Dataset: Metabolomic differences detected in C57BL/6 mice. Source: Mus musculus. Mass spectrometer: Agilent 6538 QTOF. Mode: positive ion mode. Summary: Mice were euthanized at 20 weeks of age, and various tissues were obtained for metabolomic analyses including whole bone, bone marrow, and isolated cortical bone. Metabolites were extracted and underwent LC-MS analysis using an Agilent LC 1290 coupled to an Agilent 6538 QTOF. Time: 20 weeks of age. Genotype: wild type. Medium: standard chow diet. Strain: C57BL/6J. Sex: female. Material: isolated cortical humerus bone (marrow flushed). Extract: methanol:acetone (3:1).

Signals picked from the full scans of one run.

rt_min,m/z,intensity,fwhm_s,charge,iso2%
4.93,104.104,3.0e6,7,1,-
4.93,141.134,1.4e4,8,-,-
4.93,718.528,1.2e4,11,1,-
4.93,160.132,1.2e4,8,-,-
4.93,157.131,1.2e4,5,-,-
4.95,192.010,8.0e4,7,1,8
4.95,188.065,6.4e4,10,-,-
4.95,139.121,4.1e4,8,1,-
4.95,146.056,1.5e4,7,-,-
4.97,162.109,1.7e5,11,1,-
4.97,345.061,2.5e4,7,1,-
4.97,200.064,2.1e4,7,-,-
4.97,267.107,1.5e4,8,1,-
5.00,176.039,5.4e4,8,-,-
5.00,329.087,1.8e4,8,-,-
5.00,184.089,1.4e4,5,-,-
5.00,323.077,1.3e4,7,-,-
5.02,154.056,1.4e5,8,1,-
5.02,170.028,1.2e5,10,1,-
5.02,192.121,1.2e5,8,-,-
5.02,114.065,4.6e4,11,-,-
5.02,332.198,2.9e4,7,1,-
5.02,307.108,2.9e4,7,1,-
5.02,231.164,1.2e4,12,-,-
5.04,132.075,1.6e6,10,1,-
5.04,120.078,8.4e5,10,1,-
5.04,103.053,1.5e5,11,-,-
5.04,208.112,1.0e5,7,1,-
5.04,166.083,4.7e4,11,-,-
5.04,285.124,4.2e4,7,-,-
5.04,107.045,3.7e4,11,-,-
5.04,118.082,3.3e4,10,-,-
5.04,282.113,3.2e4,7,1,-
5.04,182.080,2.8e4,12,1,-
5.04,115.048,1.1e4,11,-,-
5.06,136.074,2.2e5,11,-,-
5.06,203.135,2.0e5,7,-,-
5.06,165.050,8.8e4,11,-,-
5.06,119.048,5.2e4,11,-,-
5.06,150.076,4.2e4,7,-,-
